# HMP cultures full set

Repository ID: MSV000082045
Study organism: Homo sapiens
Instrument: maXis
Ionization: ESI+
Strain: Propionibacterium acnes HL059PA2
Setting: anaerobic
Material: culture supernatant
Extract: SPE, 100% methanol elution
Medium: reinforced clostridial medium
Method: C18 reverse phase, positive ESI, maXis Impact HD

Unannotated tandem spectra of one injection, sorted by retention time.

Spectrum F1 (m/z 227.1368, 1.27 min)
227.136 <100>
86.094 <28>
211.104 <20>
113.048 <19>
186.955 <19>
182.113 <18>
86.055 <17>
195.806 <14>
108.094 <14>
165.946 <11>
132.080 <11>
82.026 <10>
182.952 <10>
160.052 <9>

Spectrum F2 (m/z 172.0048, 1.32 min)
172.004 <100>
154.004 <13>
154.994 <8>
151.031 <8>
111.982 <8>
97.101 <7>
86.057 <6>
142.035 <4>
152.949 <4>
113.981 <4>
131.999 <4>
153.106 <4>
127.036 <4>
130.004 <3>

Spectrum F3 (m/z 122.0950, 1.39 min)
105.068 <100>
122.095 <28>
105.038 <13>
116.968 <11>
106.071 <8>
79.048 <7>
99.948 <7>
79.985 <7>

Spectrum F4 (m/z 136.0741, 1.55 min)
136.075 <100>
91.052 <79>
119.048 <11>
109.068 <10>
125.016 <9>

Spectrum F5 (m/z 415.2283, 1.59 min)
219.109 <100>
237.120 <25>
284.140 <13>
125.065 <10>
283.101 <9>
220.111 <8>
91.057 <8>
270.185 <8>
159.092 <7>
197.128 <7>
256.143 <7>
403.172 <7>
246.121 <6>
129.103 <6>

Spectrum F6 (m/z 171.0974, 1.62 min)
171.098 <100>
160.090 <11>
86.089 <10>
144.991 <9>
122.042 <7>
97.066 <7>
152.088 <6>
141.048 <6>
79.054 <6>
109.020 <6>
98.088 <5>

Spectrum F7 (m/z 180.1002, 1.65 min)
121.062 <100>
177.022 <26>
138.090 <25>
159.009 <23>
170.074 <19>
90.945 <18>
103.041 <16>
113.963 <15>
123.062 <14>
143.053 <14>
97.058 <14>
111.014 <14>
94.071 <13>
91.051 <12>

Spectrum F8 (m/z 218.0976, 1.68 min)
122.041 <100>
113.035 <99>
161.064 <81>
170.069 <72>
207.053 <30>
104.030 <29>
189.040 <25>
152.058 <18>
161.012 <15>
171.030 <13>
121.060 <10>
95.024 <9>
162.063 <7>
84.958 <7>

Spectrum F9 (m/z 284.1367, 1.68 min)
170.069 <100>
161.063 <72>
113.034 <38>
218.098 <37>
189.042 <35>
207.052 <27>
171.030 <15>
122.043 <13>
104.029 <12>
152.056 <12>
124.989 <12>
155.066 <9>
153.018 <8>
162.069 <7>

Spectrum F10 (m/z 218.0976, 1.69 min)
122.041 <100>
113.035 <96>
161.063 <87>
207.052 <53>
170.068 <45>
104.030 <39>
189.043 <30>
171.032 <22>
152.059 <16>
143.001 <13>
97.064 <11>
112.056 <9>
153.019 <8>
121.056 <8>

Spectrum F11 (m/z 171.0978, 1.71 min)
171.098 <100>
122.040 <26>
113.035 <17>
161.068 <9>
114.042 <8>
125.047 <5>
139.030 <5>
141.007 <5>
143.038 <4>
143.114 <4>
130.009 <4>
97.062 <4>
126.054 <4>
128.977 <4>

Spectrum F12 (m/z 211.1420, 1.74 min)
211.141 <100>
86.094 <16>
168.138 <11>
98.058 <8>
138.125 <8>
168.078 <8>
167.076 <7>
153.072 <6>
184.992 <5>
183.146 <4>
200.996 <4>
183.039 <4>
114.090 <4>
169.162 <4>

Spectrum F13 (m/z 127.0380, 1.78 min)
127.036 <100>
110.973 <15>
84.957 <13>
109.030 <11>
88.022 <11>
79.021 <9>
81.032 <9>
108.045 <7>

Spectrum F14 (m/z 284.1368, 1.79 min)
218.097 <100>
161.063 <82>
170.068 <75>
113.036 <21>
261.064 <20>
189.043 <19>
155.064 <16>
207.053 <14>
152.059 <14>
115.074 <11>
243.051 <11>
122.041 <11>
171.031 <9>
209.090 <9>

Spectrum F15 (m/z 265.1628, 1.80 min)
87.078 <100>
105.089 <34>
246.093 <22>
91.052 <18>
120.079 <17>
133.084 <17>
183.147 <13>
240.994 <11>
153.136 <10>
210.070 <10>
141.059 <9>
127.118 <8>
153.006 <8>
227.139 <8>

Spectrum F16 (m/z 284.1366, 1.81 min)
218.097 <100>
170.069 <81>
161.064 <62>
115.074 <24>
261.062 <22>
189.043 <18>
155.067 <15>
122.039 <14>
113.035 <12>
243.055 <12>
171.029 <12>
207.052 <9>
110.973 <7>
220.094 <7>

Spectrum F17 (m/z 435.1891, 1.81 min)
321.119 <100>
339.131 <70>
293.126 <50>
189.041 <43>
207.054 <39>
275.116 <29>
171.030 <26>
161.047 <23>
179.057 <18>
303.108 <17>
143.037 <16>
225.064 <13>
340.136 <11>
294.130 <10>

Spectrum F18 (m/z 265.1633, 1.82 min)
87.080 <100>
105.089 <17>
120.080 <16>
133.083 <12>
88.081 <6>
203.076 <6>
227.138 <5>
134.086 <4>
151.094 <4>
117.082 <4>
110.064 <4>
121.081 <4>
128.104 <4>
240.992 <4>

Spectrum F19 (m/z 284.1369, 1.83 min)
218.098 <100>
161.063 <89>
170.068 <80>
189.041 <59>
207.052 <57>
261.065 <38>
153.023 <37>
171.031 <33>
243.055 <29>
115.076 <29>
113.035 <28>
225.063 <24>
219.098 <23>
110.973 <22>

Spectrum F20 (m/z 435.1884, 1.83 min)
321.121 <100>
339.129 <86>
293.127 <59>
161.048 <47>
143.037 <43>
189.042 <40>
303.111 <36>
207.051 <31>
153.022 <27>
171.030 <26>
179.058 <23>
225.063 <18>
257.101 <18>
275.116 <15>

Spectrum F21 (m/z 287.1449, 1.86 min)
155.066 <100>
227.138 <72>
249.118 <15>
193.060 <10>
161.049 <10>
139.087 <8>
86.058 <8>
115.072 <8>
120.079 <8>
225.060 <7>
133.006 <7>
191.040 <7>
220.096 <7>
114.996 <6>

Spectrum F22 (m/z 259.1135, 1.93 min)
259.112 <100>
84.080 <29>
207.055 <25>
84.959 <20>
85.066 <17>
130.067 <16>
200.129 <15>
222.079 <15>
120.078 <14>
188.059 <14>
158.098 <13>
213.065 <11>
110.071 <11>
130.082 <11>

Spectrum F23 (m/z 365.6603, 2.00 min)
136.074 <100>
182.080 <35>
197.098 <33>
86.095 <32>
120.075 <31>
308.149 <27>
110.073 <26>
333.651 <26>
165.050 <24>
84.041 <23>
129.101 <23>
140.082 <22>
271.147 <22>
187.067 <22>

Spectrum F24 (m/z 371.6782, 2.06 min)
136.075 <100>
148.058 <50>
86.092 <37>
157.106 <33>
119.048 <30>
120.078 <27>
239.097 <22>
185.100 <20>
107.043 <19>
280.045 <17>
156.075 <17>
268.139 <17>
181.099 <16>
275.150 <16>

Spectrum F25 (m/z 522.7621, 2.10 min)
332.143 <100>
86.095 <62>
235.094 <33>
129.099 <29>
84.079 <28>
185.089 <26>
86.058 <24>
240.133 <24>
226.116 <21>
84.042 <20>
239.146 <19>
143.082 <18>
171.111 <18>
148.057 <17>

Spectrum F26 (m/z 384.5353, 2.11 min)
286.174 <100>
363.175 <62>
110.070 <54>
197.126 <39>
315.153 <34>
86.094 <27>
84.044 <27>
217.118 <24>
169.131 <23>
155.090 <21>
266.123 <20>
296.158 <19>
363.675 <18>
270.816 <17>

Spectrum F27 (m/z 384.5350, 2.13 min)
363.176 <100>
110.070 <77>
286.174 <65>
315.152 <56>
217.117 <53>
86.095 <46>
101.069 <43>
363.673 <36>
266.123 <31>
259.132 <28>
229.154 <27>
155.090 <25>
183.149 <25>
270.813 <23>

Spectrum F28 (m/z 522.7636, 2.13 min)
86.094 <100>
332.143 <77>
84.079 <44>
129.099 <30>
242.148 <29>
235.090 <26>
155.083 <26>
185.090 <25>
333.148 <23>
131.115 <19>
171.073 <18>
356.189 <16>
472.234 <16>
101.068 <15>

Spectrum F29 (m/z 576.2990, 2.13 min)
314.169 <100>
576.295 <51>
110.069 <35>
266.121 <32>
217.116 <24>
235.117 <23>
419.717 <21>
155.092 <21>
420.219 <17>
120.078 <16>
350.141 <15>
249.098 <15>
120.046 <14>
84.043 <12>

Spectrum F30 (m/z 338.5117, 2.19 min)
244.164 <100>
110.070 <72>
84.079 <34>
226.127 <29>
147.111 <23>
129.101 <22>
240.125 <20>
217.131 <14>
245.166 <14>
130.084 <13>
298.153 <13>
120.079 <12>
274.151 <11>
266.159 <11>

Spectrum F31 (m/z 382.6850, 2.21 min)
244.164 <100>
167.080 <37>
341.680 <31>
196.059 <30>
195.074 <29>
259.072 <25>
129.101 <21>
84.080 <21>
217.131 <19>
102.053 <18>
185.091 <18>
84.043 <17>
110.070 <16>
120.080 <15>

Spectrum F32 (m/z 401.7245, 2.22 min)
136.061 <100>
244.128 <40>
84.079 <24>
129.101 <21>
147.075 <12>
227.099 <10>
86.094 <8>
213.012 <7>
130.048 <7>
299.202 <7>
245.129 <6>
98.982 <6>
120.080 <6>
84.042 <5>

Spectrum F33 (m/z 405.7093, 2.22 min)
136.061 <100>
244.128 <15>
129.101 <13>
213.014 <13>
404.130 <11>
181.095 <8>
86.095 <8>
147.076 <8>
84.079 <7>
137.065 <7>
147.042 <6>
120.080 <6>
91.053 <5>
84.043 <5>

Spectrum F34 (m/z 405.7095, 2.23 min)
136.071 <100>
244.127 <44>
129.100 <21>
86.095 <18>
181.097 <18>
120.079 <17>
84.079 <14>
404.134 <11>
213.014 <11>
137.072 <10>
147.074 <10>
147.044 <9>
405.710 <8>
91.053 <8>

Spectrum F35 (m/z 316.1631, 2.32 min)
272.133 <100>
229.153 <47>
188.092 <24>
104.051 <22>
200.150 <15>
112.085 <12>
213.085 <12>
273.136 <11>
183.121 <11>
255.107 <8>
86.095 <8>
183.148 <7>
129.099 <7>
227.111 <7>

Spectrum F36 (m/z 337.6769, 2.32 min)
244.127 <100>
143.116 <74>
233.126 <20>
147.074 <20>
261.120 <18>
171.111 <17>
130.048 <17>
136.073 <13>
245.129 <11>
227.102 <10>
84.043 <8>
120.080 <6>
86.094 <5>
144.122 <4>

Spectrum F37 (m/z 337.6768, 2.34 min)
244.127 <100>
143.116 <92>
171.111 <28>
136.074 <23>
147.075 <21>
233.128 <18>
261.125 <18>
120.078 <16>
84.042 <13>
130.048 <13>
86.095 <12>
227.099 <11>
110.067 <10>
129.101 <10>

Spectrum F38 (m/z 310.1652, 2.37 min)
244.164 <100>
104.051 <96>
217.131 <24>
120.080 <20>
84.079 <17>
245.150 <13>
130.085 <13>
245.127 <13>
147.113 <12>
286.161 <11>
129.099 <10>
226.151 <8>
105.054 <6>
130.048 <5>

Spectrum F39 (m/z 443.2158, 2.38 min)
116.069 <100>
173.090 <65>
371.687 <47>
110.070 <45>
86.095 <42>
385.683 <27>
129.100 <27>
372.190 <27>
312.151 <25>
120.078 <21>
84.080 <16>
320.161 <12>
443.215 <12>
155.084 <10>

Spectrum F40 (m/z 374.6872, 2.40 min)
244.164 <100>
167.080 <76>
233.094 <42>
185.090 <36>
217.132 <20>
147.111 <20>
120.079 <17>
84.043 <15>
129.101 <14>
245.163 <13>
130.085 <13>
84.079 <12>
104.051 <12>
245.144 <12>

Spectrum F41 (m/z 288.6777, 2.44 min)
110.070 <100>
116.069 <73>
223.154 <49>
251.150 <46>
86.094 <28>
178.131 <24>
95.059 <9>
138.064 <6>
252.147 <5>
111.068 <4>
206.128 <4>
129.102 <4>
130.061 <3>
224.157 <3>

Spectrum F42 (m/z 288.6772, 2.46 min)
110.070 <100>
116.069 <84>
251.148 <53>
223.153 <51>
86.095 <36>
178.132 <24>
161.107 <6>
224.152 <6>
252.153 <6>
117.072 <5>
111.072 <4>
183.148 <4>
179.133 <4>
206.127 <3>

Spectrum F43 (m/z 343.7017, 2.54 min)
229.153 <100>
142.096 <34>
214.128 <31>
156.094 <18>
169.107 <14>
186.134 <12>
230.156 <11>
112.085 <11>
311.181 <10>
127.085 <10>
120.079 <8>
197.102 <8>
155.080 <6>
217.132 <5>

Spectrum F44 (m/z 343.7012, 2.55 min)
229.153 <100>
214.128 <34>
142.096 <32>
156.093 <18>
169.106 <15>
112.085 <13>
186.133 <12>
230.156 <12>
120.079 <11>
127.084 <11>
311.181 <10>
197.102 <7>
155.080 <6>
215.131 <5>

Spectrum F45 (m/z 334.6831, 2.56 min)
201.122 <100>
86.094 <95>
229.152 <67>
212.101 <52>
120.080 <33>
177.099 <18>
129.101 <18>
237.134 <17>
110.068 <17>
202.124 <17>
166.060 <14>
156.101 <14>
136.070 <14>
229.118 <14>

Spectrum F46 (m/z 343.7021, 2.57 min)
229.153 <100>
214.128 <36>
142.096 <30>
156.093 <18>
169.106 <17>
112.087 <12>
120.078 <11>
311.185 <11>
230.156 <11>
86.094 <11>
197.104 <11>
186.133 <9>
155.080 <7>
127.086 <7>

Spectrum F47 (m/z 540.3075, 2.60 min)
215.138 <100>
200.138 <67>
86.095 <26>
155.116 <17>
183.148 <16>
228.132 <15>
216.142 <14>
141.101 <11>
211.143 <9>
183.113 <9>
336.153 <9>
316.186 <8>
417.740 <8>
308.195 <7>

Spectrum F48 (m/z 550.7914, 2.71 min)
230.112 <100>
136.074 <26>
365.217 <19>
155.080 <16>
235.142 <15>
337.222 <13>
217.132 <12>
231.114 <12>
245.127 <9>
213.086 <8>
183.148 <8>
263.138 <8>
133.059 <5>
366.220 <5>

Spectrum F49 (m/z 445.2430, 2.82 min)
136.074 <100>
229.153 <60>
235.145 <51>
383.227 <48>
245.127 <28>
155.078 <26>
86.095 <22>
399.201 <20>
217.131 <19>
120.079 <17>
286.173 <15>
263.136 <15>
236.148 <14>
127.084 <9>

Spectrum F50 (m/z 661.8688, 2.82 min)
245.112 <100>
86.095 <38>
496.311 <20>
583.322 <19>
197.125 <17>
120.079 <15>
246.114 <14>
397.240 <14>
383.228 <12>
101.069 <11>
116.069 <11>
298.177 <10>
84.042 <10>
169.132 <10>

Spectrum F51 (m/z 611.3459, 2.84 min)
245.112 <100>
199.142 <51>
344.180 <46>
120.079 <46>
86.095 <42>
189.085 <42>
169.132 <37>
171.149 <34>
583.323 <31>
217.131 <28>
197.127 <24>
342.179 <21>
455.264 <20>
199.106 <18>

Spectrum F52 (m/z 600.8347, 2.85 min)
189.086 <100>
86.095 <29>
86.059 <14>
171.075 <13>
120.080 <12>
143.116 <10>
143.080 <10>
171.111 <7>
190.089 <6>
360.193 <5>
412.254 <5>
229.153 <4>
245.129 <4>
384.258 <4>

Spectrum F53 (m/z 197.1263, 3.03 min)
197.128 <100>
178.093 <15>
154.073 <14>
124.109 <12>
137.084 <12>
163.118 <11>
102.942 <10>
152.088 <9>
86.057 <8>
121.070 <8>
82.071 <7>
184.101 <7>
125.000 <4>
153.062 <4>

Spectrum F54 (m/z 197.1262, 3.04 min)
197.127 <100>
154.071 <15>
98.060 <13>
179.119 <9>
157.961 <7>
167.105 <7>
85.062 <6>
169.125 <6>
152.104 <6>
161.130 <6>
126.127 <5>
158.030 <5>
155.074 <5>
126.046 <5>

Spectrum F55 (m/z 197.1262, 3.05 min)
197.127 <100>
156.963 <11>
124.113 <11>
154.066 <10>
173.068 <8>
125.114 <7>
169.141 <6>
126.090 <6>
141.127 <6>
100.071 <5>
101.078 <5>
194.981 <5>

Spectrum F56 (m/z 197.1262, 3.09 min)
197.128 <100>
98.051 <11>
170.062 <8>
153.194 <8>
169.138 <8>
100.072 <6>
154.060 <6>
161.080 <5>
170.095 <5>
113.025 <5>
133.103 <3>
153.065 <3>

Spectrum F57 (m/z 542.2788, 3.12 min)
136.073 <100>
120.082 <94>
213.089 <87>
217.132 <67>
284.158 <61>
155.078 <53>
86.095 <53>
183.148 <51>
437.205 <51>
437.707 <44>
229.151 <40>
337.216 <40>
127.085 <35>
201.119 <30>

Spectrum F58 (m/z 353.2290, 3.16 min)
353.230 <100>
351.218 <12>
205.071 <12>
172.965 <10>
84.962 <8>
309.111 <8>
221.022 <8>
196.133 <7>
288.141 <6>
333.660 <6>
194.095 <6>
253.107 <6>
272.984 <6>
218.068 <6>

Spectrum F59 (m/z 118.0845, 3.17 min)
118.084 <100>
78.986 <8>
94.941 <8>

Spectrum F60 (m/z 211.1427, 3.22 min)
211.141 <100>
86.093 <15>
183.147 <12>
138.130 <8>
178.117 <6>
155.077 <5>
133.976 <5>
135.085 <5>
82.073 <5>
90.901 <5>
188.078 <5>
105.069 <4>
153.065 <4>
209.166 <4>

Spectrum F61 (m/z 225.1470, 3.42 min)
225.145 <100>
200.973 <11>
120.015 <10>
160.966 <10>
203.126 <10>
195.104 <10>
155.002 <9>
194.109 <9>
141.086 <8>
177.088 <8>
112.085 <8>
182.159 <8>
105.936 <7>
147.056 <7>

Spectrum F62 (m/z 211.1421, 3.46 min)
211.143 <100>
86.095 <27>
154.076 <13>
183.140 <12>
114.091 <9>
140.103 <6>
206.029 <6>
150.937 <5>
195.114 <5>
138.129 <5>
84.957 <4>
127.078 <4>
166.999 <4>
96.970 <4>

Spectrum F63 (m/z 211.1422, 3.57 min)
211.141 <100>
86.095 <36>
183.142 <12>
98.058 <12>
194.115 <8>
189.082 <7>
116.943 <6>
138.126 <6>
133.968 <5>
143.996 <5>
154.057 <5>
154.069 <5>
152.072 <5>
115.088 <4>

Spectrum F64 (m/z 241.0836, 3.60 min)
209.059 <100>
210.060 <24>
152.061 <21>
153.067 <21>
200.037 <5>
219.771 <5>
179.053 <4>
126.053 <4>
135.991 <4>
84.957 <4>
194.060 <3>
155.080 <3>
127.040 <3>
118.923 <3>

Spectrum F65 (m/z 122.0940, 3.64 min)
105.068 <100>
122.096 <16>
90.948 <8>
110.008 <8>
106.071 <6>
79.053 <6>
82.057 <6>

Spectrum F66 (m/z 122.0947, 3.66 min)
105.069 <100>
122.094 <14>
95.048 <6>
105.049 <6>
99.947 <5>

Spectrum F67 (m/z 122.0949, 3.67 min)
105.068 <100>
122.094 <17>
113.962 <11>
103.053 <9>
106.074 <8>
104.847 <5>
99.950 <4>
104.994 <4>
109.943 <3>

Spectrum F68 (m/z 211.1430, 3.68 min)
211.141 <100>
86.094 <13>
154.069 <10>
195.134 <5>
98.060 <5>
151.145 <4>
167.122 <3>
189.066 <3>
131.071 <3>
111.081 <3>
137.107 <3>
169.078 <3>
85.958 <2>
139.070 <2>

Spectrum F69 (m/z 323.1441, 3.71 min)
323.142 <100>
251.123 <20>
160.925 <11>
279.040 <10>
298.920 <10>
222.950 <8>
301.032 <8>
317.087 <8>
115.050 <8>
260.114 <8>
169.054 <8>
318.090 <8>
237.090 <7>
275.111 <7>

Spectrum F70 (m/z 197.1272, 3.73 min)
197.126 <100>
169.146 <17>
100.080 <12>
141.041 <10>
150.096 <10>
161.128 <10>
100.070 <9>
126.126 <8>
128.030 <8>
128.056 <7>
95.087 <7>
154.057 <7>
169.985 <6>
87.043 <5>

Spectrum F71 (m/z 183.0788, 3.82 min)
105.031 <100>
183.076 <77>
159.967 <29>
141.957 <18>
162.079 <15>
118.945 <13>
162.005 <10>
139.086 <10>
155.117 <10>
169.055 <10>
99.054 <10>
123.020 <10>
115.026 <9>
142.950 <9>

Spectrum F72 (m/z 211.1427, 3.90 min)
211.141 <100>
86.095 <11>
98.061 <10>
157.026 <8>
154.073 <7>
183.140 <7>
168.982 <6>
194.119 <6>
97.996 <5>
104.991 <5>
138.133 <5>
146.991 <4>
159.976 <4>
159.011 <4>

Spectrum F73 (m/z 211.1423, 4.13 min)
211.142 <100>
86.095 <24>
138.124 <8>
114.091 <7>
128.995 <6>
183.150 <6>
153.024 <6>
149.009 <5>
189.044 <5>
111.077 <4>
90.900 <4>
128.978 <4>
131.037 <4>
183.988 <4>

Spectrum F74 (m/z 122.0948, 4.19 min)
105.070 <100>
122.094 <39>
103.052 <24>
81.986 <9>
106.071 <5>
99.946 <5>

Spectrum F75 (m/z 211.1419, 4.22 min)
211.142 <100>
86.095 <34>
98.058 <15>
154.070 <8>
84.957 <7>
190.824 <6>
100.073 <6>
139.004 <5>
193.130 <5>
171.024 <5>
207.137 <5>
125.073 <5>
125.989 <5>
183.151 <5>

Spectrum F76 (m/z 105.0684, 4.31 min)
105.069 <100>
103.044 <14>
99.003 <11>
83.972 <10>
93.018 <5>

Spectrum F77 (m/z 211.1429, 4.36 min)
211.141 <100>
86.096 <10>
154.080 <10>
186.982 <7>
95.084 <7>
111.044 <6>
125.043 <6>
87.094 <5>
195.128 <5>
155.148 <5>
156.080 <5>
183.150 <5>
142.038 <5>
167.151 <5>

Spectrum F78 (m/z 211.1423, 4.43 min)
211.141 <100>
86.095 <21>
183.150 <14>
155.151 <9>
138.140 <8>
154.065 <8>
115.095 <8>
98.056 <8>
178.033 <7>
84.037 <7>
84.962 <7>
143.996 <5>
114.084 <5>
171.034 <5>

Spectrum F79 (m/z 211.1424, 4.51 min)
211.141 <100>
86.095 <29>
84.957 <16>
183.145 <14>
185.979 <13>
136.076 <12>
98.061 <11>
167.168 <11>
193.126 <10>
131.927 <9>
110.062 <9>
183.966 <9>
184.149 <7>

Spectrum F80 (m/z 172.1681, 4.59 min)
172.165 <100>
83.085 <25>
149.939 <24>
150.014 <20>
144.006 <19>
128.014 <17>
143.115 <16>
135.085 <12>
169.059 <9>
98.091 <7>

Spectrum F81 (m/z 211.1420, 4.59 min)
211.143 <100>
86.093 <17>
98.059 <11>
138.126 <8>
90.902 <8>
154.053 <7>
183.156 <7>
122.080 <6>
128.984 <6>
187.069 <5>
153.099 <5>
126.124 <5>
207.045 <4>
172.158 <3>

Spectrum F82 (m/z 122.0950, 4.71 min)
105.069 <100>
122.096 <61>
99.945 <24>
105.045 <23>
110.028 <17>
91.045 <12>
111.039 <12>
106.069 <8>

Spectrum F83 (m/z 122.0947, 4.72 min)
105.068 <100>
79.053 <22>
122.095 <20>
98.972 <6>
113.956 <6>
77.035 <5>
106.070 <5>
105.044 <4>
106.057 <2>

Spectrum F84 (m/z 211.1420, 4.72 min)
211.143 <100>
86.095 <12>
84.957 <9>
138.125 <9>
98.060 <7>
121.022 <6>
183.156 <6>
192.094 <6>
109.071 <5>
160.908 <5>
125.982 <4>
155.972 <4>
112.917 <4>
167.104 <3>

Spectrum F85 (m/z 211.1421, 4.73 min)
211.146 <100>
86.094 <22>
98.060 <17>
167.154 <12>
176.034 <12>
154.070 <9>
84.955 <9>
140.137 <8>
127.082 <7>
80.921 <6>
138.125 <6>
200.080 <6>
143.992 <6>
183.163 <6>

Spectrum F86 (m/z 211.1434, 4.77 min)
211.146 <100>
86.097 <14>
137.112 <13>
135.117 <12>
97.994 <12>
155.153 <11>
98.057 <10>
131.931 <10>
153.065 <10>
193.092 <10>
84.958 <9>
154.074 <9>
138.123 <8>
124.038 <8>

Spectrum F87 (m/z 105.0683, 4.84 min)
105.068 <100>
79.053 <17>
103.055 <5>

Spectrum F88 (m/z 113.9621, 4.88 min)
113.961 <100>
90.944 <46>
108.014 <28>
90.000 <22>
92.946 <21>
99.003 <18>

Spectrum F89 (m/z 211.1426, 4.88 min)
211.142 <100>
86.098 <18>
183.151 <16>
102.967 <11>
84.081 <11>
195.969 <9>
163.011 <9>
120.995 <7>
99.062 <6>
184.076 <6>
127.083 <5>
184.151 <4>
195.027 <4>
138.117 <3>

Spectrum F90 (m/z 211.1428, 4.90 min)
211.146 <100>
86.096 <27>
98.057 <16>
170.066 <8>
183.146 <8>
114.089 <7>
206.041 <7>
99.053 <6>
115.094 <6>
142.094 <5>
170.957 <5>
138.054 <4>
74.928 <3>

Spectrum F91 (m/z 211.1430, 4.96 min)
211.141 <100>
86.093 <19>
98.056 <13>
183.140 <12>
175.958 <9>
138.123 <8>
155.097 <6>
171.992 <5>
88.992 <5>
200.051 <4>
155.067 <4>
152.065 <4>
125.979 <4>
147.108 <3>
